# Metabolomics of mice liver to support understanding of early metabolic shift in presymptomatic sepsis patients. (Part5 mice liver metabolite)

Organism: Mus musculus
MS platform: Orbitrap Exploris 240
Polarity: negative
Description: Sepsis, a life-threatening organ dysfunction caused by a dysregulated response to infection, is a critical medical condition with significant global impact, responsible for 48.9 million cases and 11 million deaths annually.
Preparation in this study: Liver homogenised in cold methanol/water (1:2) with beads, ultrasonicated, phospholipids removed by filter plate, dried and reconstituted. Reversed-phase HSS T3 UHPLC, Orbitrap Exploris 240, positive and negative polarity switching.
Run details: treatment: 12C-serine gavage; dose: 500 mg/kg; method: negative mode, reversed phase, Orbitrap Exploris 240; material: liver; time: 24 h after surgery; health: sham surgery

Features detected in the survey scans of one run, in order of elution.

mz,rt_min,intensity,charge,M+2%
379.081,6.78,1.0e5,-,-
690.800,6.78,9.1e4,2,-
472.242,6.78,8.3e4,-,-
362.133,6.78,8.2e4,-,-
418.084,6.78,7.9e4,-,-
612.338,6.78,6.0e4,-,-
711.377,6.79,2.1e5,-,-
677.425,6.79,2.0e5,1,-
159.066,6.79,1.2e5,-,-
115.076,6.79,9.0e4,-,-
903.469,6.79,8.3e4,2,-
333.008,6.79,8.0e4,-,-
496.209,6.80,3.0e5,-,-
479.218,6.80,2.5e5,-,-
492.196,6.80,2.0e5,1,-
344.219,6.80,1.9e5,-,-
471.186,6.80,1.8e5,-,-
304.130,6.80,1.7e5,-,-
314.172,6.80,1.4e5,-,-
458.244,6.80,1.1e5,-,-
923.994,6.80,6.6e4,2,-
805.422,6.80,4.9e4,2,-
362.176,6.81,3.5e5,-,-
462.257,6.81,3.0e5,-,-
486.294,6.81,2.3e5,1,-
465.185,6.81,2.2e5,-,-
364.201,6.81,2.0e5,-,-
391.220,6.81,1.2e5,-,-
962.974,6.81,1.0e5,2,-
390.171,6.81,9.1e4,-,-
374.211,6.81,6.9e4,-,-
179.035,6.81,5.2e4,-,-
638.313,6.81,4.9e4,-,-
293.114,6.82,3.2e5,-,-
503.252,6.82,2.6e5,-,-
392.219,6.82,2.4e5,1,-
630.363,6.82,2.0e5,-,-
845.453,6.82,1.8e5,2,-
461.090,6.82,8.8e4,-,-
600.287,6.82,7.7e4,1,-
837.459,6.82,7.5e4,-,-
606.388,6.83,2.2e5,1,-
428.201,6.83,1.5e5,-,-
271.065,6.83,5.6e4,-,-
391.149,6.85,3.6e5,1,-
592.372,6.85,2.6e5,-,-
345.143,6.85,2.2e5,-,-
439.235,6.85,1.8e5,-,-
654.236,6.85,1.3e5,-,-
313.132,6.85,1.2e5,-,-
545.227,6.85,1.2e5,-,-
543.315,6.85,1.1e5,-,-
247.119,6.85,1.0e5,-,-
594.330,6.85,9.4e4,1,-
467.211,6.85,8.0e4,-,-
406.084,6.85,7.5e4,-,-
813.433,6.85,7.2e4,-,-
570.326,6.85,7.2e4,-,-
402.021,6.85,7.1e4,-,-
431.233,6.85,7.0e4,-,-
796.371,6.85,6.9e4,1,-
735.417,6.85,6.8e4,1,-
875.466,6.85,6.7e4,2,-
648.253,6.85,6.6e4,-,-
644.208,6.85,6.2e4,1,-
570.237,6.85,5.6e4,-,-
477.239,6.85,5.3e4,-,-
376.073,6.85,5.3e4,-,-
377.041,6.85,5.0e4,-,-
608.367,6.85,4.6e4,-,-
350.185,6.85,4.5e4,-,-
331.036,6.85,4.5e4,-,-
499.239,6.86,2.2e5,-,-
377.081,6.86,2.2e5,1,-
230.140,6.86,1.9e5,-,-
629.803,6.86,1.9e5,2,-
663.409,6.86,1.8e5,-,-
578.356,6.86,1.8e5,-,-
385.246,6.86,1.5e5,-,-
852.461,6.86,1.5e5,2,-
413.131,6.86,1.2e5,1,-
421.223,6.86,1.2e5,-,-
236.979,6.86,1.1e5,-,-
367.052,6.86,1.0e5,-,-
414.185,6.86,8.7e4,-,-
415.256,6.86,7.8e4,-,-
431.252,6.86,7.7e4,-,-
448.242,6.86,7.0e4,-,-
445.068,6.86,7.0e4,-,-
362.133,6.86,6.3e4,-,-
523.012,6.86,5.1e4,-,-
417.216,6.86,4.6e4,-,-
512.321,6.87,8.4e4,-,-
462.186,6.87,4.9e4,-,-
584.292,6.88,3.4e5,1,-
506.276,6.88,2.6e5,1,34
429.236,6.88,2.4e5,-,-
344.219,6.88,2.4e5,-,-
516.305,6.88,2.1e5,-,-
318.146,6.88,2.0e5,-,-
470.299,6.88,2.0e5,1,-
748.462,6.88,1.7e5,-,-
533.295,6.88,1.5e5,-,-
432.139,6.88,1.1e5,-,-
458.212,6.88,9.1e4,-,-
529.281,6.88,8.7e4,1,-
543.228,6.88,5.9e4,-,-
384.169,6.88,5.1e4,-,-
401.220,6.89,2.1e5,-,-
635.378,6.89,2.0e5,-,-
662.375,6.89,1.9e5,2,-
785.388,6.89,1.9e5,1,-
739.844,6.89,1.4e5,2,-
443.251,6.89,1.0e5,-,-
487.278,6.90,3.7e5,1,-
477.249,6.90,3.6e5,1,35
420.210,6.90,2.6e5,-,-
243.135,6.90,2.4e5,-,-
393.191,6.90,2.4e5,1,34
595.220,6.90,2.4e5,-,-
504.268,6.90,2.1e5,-,-
441.272,6.90,2.1e5,1,-
521.299,6.90,1.4e5,-,-
350.151,6.90,1.3e5,-,-
198.114,6.90,1.1e5,-,-
416.198,6.90,9.4e4,-,-
425.203,6.90,9.2e4,1,-
871.972,6.90,9.1e4,-,-
405.215,6.90,8.7e4,-,-
457.140,6.90,8.4e4,-,-
411.261,6.90,7.4e4,-,-
428.251,6.90,7.2e4,-,-
476.201,6.90,6.6e4,-,-
403.199,6.90,6.1e4,-,-
371.230,6.91,3.0e5,1,-
910.414,6.91,2.0e5,1,18
401.241,6.91,1.4e5,-,-
628.404,6.91,1.3e5,-,-
428.201,6.91,1.2e5,-,-
515.234,6.91,6.0e4,-,-
279.112,6.91,5.9e4,-,-
456.063,6.92,3.1e5,-,-
516.286,6.92,3.1e5,1,-
364.188,6.92,2.6e5,1,-
626.354,6.92,1.0e5,1,-
446.034,6.92,9.5e4,-,-
332.125,6.92,7.6e4,-,-
568.260,6.92,6.7e4,-,-
387.204,6.92,6.6e4,-,-
447.114,6.92,6.0e4,-,-
528.341,6.92,5.0e4,-,-
430.160,6.93,2.5e5,-,-
461.089,6.93,1.7e5,-,-
628.315,6.93,1.6e5,-,-
474.189,6.93,1.2e5,-,-
485.222,6.93,9.6e4,1,-
384.154,6.93,8.8e4,-,-
416.092,6.93,6.8e4,-,-
454.217,6.94,3.3e5,-,-
729.434,6.94,2.2e5,-,-
274.166,6.94,1.7e5,-,-
486.257,6.94,1.4e5,-,-
376.201,6.94,1.3e5,1,-
511.238,6.94,1.2e5,-,-
403.220,6.94,1.1e5,-,-
529.250,6.94,9.9e4,-,-
444.197,6.94,9.3e4,-,-
692.340,6.94,8.4e4,-,-
547.239,6.94,8.1e4,-,-
860.488,6.94,7.9e4,2,-
563.234,6.94,7.2e4,-,-
415.257,6.94,7.2e4,-,-
451.234,6.94,6.7e4,-,-
469.223,6.94,5.8e4,-,-
831.976,6.94,5.4e4,2,-
538.198,6.96,3.4e5,1,-
433.246,6.96,1.9e5,1,-
888.004,6.96,1.7e5,2,-
377.070,6.96,1.5e5,-,-
406.199,6.96,1.3e5,-,-
384.175,6.96,1.3e5,-,-
406.235,6.96,1.2e5,1,-
333.178,6.96,9.7e4,-,-
876.465,6.96,7.2e4,2,-
465.235,6.96,7.2e4,-,-
270.182,6.96,6.6e4,-,-
306.159,6.96,6.5e4,-,-
806.949,6.96,6.0e4,2,-
225.161,6.96,5.7e4,-,-
429.236,6.97,2.4e5,-,-
715.400,6.97,2.0e5,1,-
444.225,6.97,9.3e4,1,-
653.801,6.97,7.8e4,2,-
497.335,6.97,6.5e4,-,-
201.113,6.97,6.5e4,-,-
529.290,6.97,5.9e4,-,-
346.181,6.97,4.7e4,-,-
245.097,6.98,2.9e5,-,-
378.203,6.98,1.8e5,-,-
392.168,6.98,1.8e5,-,-
372.214,6.98,1.8e5,1,-
548.287,6.98,1.6e5,-,-
527.270,6.98,1.4e5,-,-
380.162,6.98,1.3e5,-,-
459.283,6.98,1.3e5,-,-
626.302,6.98,1.2e5,1,-
433.192,6.98,1.2e5,-,-
391.199,6.98,1.2e5,-,-
494.155,6.98,1.2e5,-,-
362.209,6.98,1.1e5,-,-
449.255,6.98,1.0e5,-,-
549.219,6.98,9.1e4,-,-
575.305,6.98,8.8e4,-,-
493.315,6.98,8.4e4,-,-
607.308,6.98,7.4e4,-,-
349.002,6.98,6.2e4,-,-
389.162,6.98,5.7e4,-,-
550.285,6.98,5.4e4,-,-
476.274,6.98,5.4e4,-,-
481.230,6.98,4.6e4,-,-
236.093,6.99,2.3e5,-,-
558.315,6.99,1.9e5,-,-
458.212,6.99,1.5e5,-,-
435.225,6.99,1.3e5,-,-
512.309,6.99,1.1e5,-,-
380.196,6.99,1.0e5,-,-
213.113,6.99,9.4e4,-,-
873.467,6.99,9.3e4,-,-
462.186,6.99,7.8e4,-,-
513.305,6.99,7.3e4,-,-
390.225,6.99,5.1e4,-,-
540.304,7.00,2.2e5,1,-
413.277,7.00,2.0e5,1,-
334.177,7.00,2.0e5,-,-
726.405,7.00,1.9e5,-,-
303.135,7.00,1.7e5,-,-
127.076,7.00,1.5e5,-,-
318.192,7.00,1.4e5,-,-
507.283,7.00,1.2e5,-,-
667.404,7.00,1.1e5,-,-
543.260,7.00,9.8e4,-,-
405.235,7.00,7.2e4,-,-
789.459,7.00,4.7e4,-,-
172.098,7.01,3.6e5,-,-
456.233,7.01,2.8e5,1,-
350.151,7.01,2.3e5,-,-
799.403,7.01,1.9e5,-,-
378.217,7.01,1.4e5,1,27
199.043,7.01,9.2e4,-,-
598.308,7.01,8.7e4,-,-
484.315,7.01,8.7e4,-,-
621.276,7.01,8.2e4,-,-
103.040,7.01,7.9e4,-,-
196.025,7.01,6.7e4,-,-
530.320,7.01,6.3e4,-,-
111.082,7.01,6.2e4,-,-
163.040,7.01,5.2e4,-,-
522.257,7.01,4.8e4,-,-
833.526,7.01,4.8e4,-,-
415.235,7.02,3.6e5,1,-
244.985,7.02,2.7e5,-,-
468.283,7.02,1.8e5,-,-
500.309,7.02,1.4e5,-,-
180.989,7.02,1.4e5,-,-
614.303,7.02,1.0e5,-,-
529.228,7.02,1.0e5,-,-
536.286,7.02,8.1e4,-,-
699.349,7.02,7.2e4,-,-
429.272,7.02,5.9e4,-,-
439.293,7.03,2.6e5,1,-
137.024,7.03,1.2e5,-,-
559.292,7.03,7.4e4,-,-
229.108,7.03,4.8e4,-,-
376.224,7.04,1.4e5,1,-
606.399,7.04,1.2e5,-,-
501.218,7.04,1.0e5,-,-
423.202,7.04,7.2e4,-,-
376.208,7.04,5.3e4,-,-
241.054,7.04,4.8e4,-,-
798.419,7.05,1.4e5,-,-
157.087,7.05,9.1e4,-,-
197.963,7.05,9.0e4,-,-
749.432,7.05,4.8e4,-,-
440.220,7.05,4.5e4,-,-
563.234,7.06,3.7e5,1,-
557.331,7.06,3.4e5,1,-
624.323,7.06,3.0e5,1,-
449.241,7.06,2.6e5,1,-
485.217,7.06,2.3e5,-,-
546.307,7.06,2.0e5,1,-
556.336,7.06,1.7e5,-,-
573.326,7.06,1.6e5,-,-
512.237,7.06,1.6e5,-,-
510.331,7.06,1.5e5,-,-
495.246,7.06,1.3e5,-,-
569.313,7.06,9.1e4,-,-
458.212,7.06,7.8e4,-,-
508.224,7.06,7.6e4,-,-
380.196,7.06,7.6e4,-,-
487.215,7.06,6.6e4,-,-
421.223,7.06,6.6e4,-,-
611.341,7.06,6.5e4,-,-
193.877,7.06,5.6e4,-,-
490.267,7.08,2.5e5,1,-
561.255,7.08,2.3e5,1,-
364.188,7.08,1.8e5,1,-
483.238,7.08,1.8e5,1,21
437.208,7.08,1.7e5,1,-
344.219,7.08,1.4e5,-,-
493.267,7.08,1.4e5,1,-
510.257,7.08,1.2e5,1,-
463.220,7.08,1.1e5,-,-
447.261,7.08,1.1e5,1,-
392.183,7.08,9.1e4,-,-
405.214,7.08,8.3e4,1,-
182.989,7.08,7.9e4,-,-
499.239,7.08,7.3e4,-,-
487.306,7.08,7.3e4,-,-
433.195,7.08,6.3e4,-,-
217.108,7.08,5.9e4,-,-
185.082,7.08,5.9e4,-,-
497.335,7.08,5.8e4,-,-
398.172,7.08,5.6e4,-,-
431.251,7.08,5.3e4,-,-
514.325,7.08,5.2e4,-,-
684.394,7.08,4.8e4,-,-
410.189,7.09,2.1e5,1,33
461.244,7.09,8.2e4,-,-
285.080,7.09,6.5e4,-,-
668.219,7.10,3.0e5,1,-
230.986,7.10,1.2e5,-,-
255.087,7.10,9.7e4,-,-
853.420,7.10,8.1e4,2,-
67.694,7.10,7.0e4,-,-
144.045,7.10,6.7e4,-,-
130.937,7.10,5.9e4,-,-
754.404,7.10,5.6e4,2,-
175.097,7.10,4.6e4,-,-
227.093,7.11,3.4e5,-,-
471.265,7.11,2.9e5,1,-
378.203,7.11,1.3e5,-,-
394.902,7.11,1.0e5,-,-
585.258,7.11,8.6e4,-,-
488.252,7.12,1.4e5,1,-
751.397,7.12,1.2e5,-,-
408.195,7.12,1.1e5,-,-
962.007,7.12,7.8e4,2,-
507.243,7.12,5.3e4,-,-
102.933,7.12,5.2e4,-,-
303.138,7.13,6.3e4,-,-
200.129,7.13,4.7e4,-,-
443.288,7.14,2.5e5,1,-
541.285,7.14,9.1e4,-,-
253.145,7.14,5.6e4,-,-
473.298,7.14,5.6e4,-,-
584.292,7.14,5.6e4,-,-
213.015,7.14,4.8e4,-,-
350.981,7.15,8.5e4,-,-
352.978,7.15,8.3e4,-,-
243.124,7.15,5.9e4,-,-
908.457,7.15,4.9e4,-,-
486.207,7.16,2.2e5,-,-
498.330,7.16,1.1e5,-,-
552.319,7.16,5.5e4,-,-
157.872,7.16,5.2e4,-,-
102.934,7.16,4.8e4,-,-
485.223,7.17,2.8e5,1,-
588.191,7.17,2.5e5,1,39
666.207,7.17,2.3e5,-,-
615.210,7.17,2.1e5,1,-
598.219,7.17,1.6e5,-,-
434.226,7.17,1.5e5,-,-
424.243,7.17,1.0e5,-,-
257.151,7.17,9.1e4,-,-
456.181,7.17,8.9e4,-,-
492.231,7.17,8.6e4,-,-
611.197,7.17,8.3e4,-,-
446.151,7.17,5.0e4,-,-
376.224,7.19,3.6e5,1,-
407.207,7.19,1.9e5,1,-
415.237,7.19,1.7e5,1,80
371.230,7.19,1.4e5,-,-
504.260,7.19,1.2e5,1,-
195.103,7.19,8.3e4,-,-
151.113,7.19,8.2e4,-,-
490.218,7.19,8.0e4,-,-
219.066,7.19,4.7e4,-,-
412.201,7.19,4.5e4,-,-
582.276,7.20,1.0e5,-,-
514.289,7.20,9.1e4,-,-
527.269,7.20,6.5e4,-,-
531.279,7.20,6.2e4,-,-
694.876,7.20,6.1e4,-,-
398.191,7.20,5.7e4,-,-
330.203,7.20,5.0e4,-,-
529.228,7.21,8.5e4,-,-
570.333,7.21,6.7e4,1,-
461.241,7.21,5.4e4,-,-
459.282,7.21,4.5e4,-,-
173.082,7.23,1.1e5,-,-
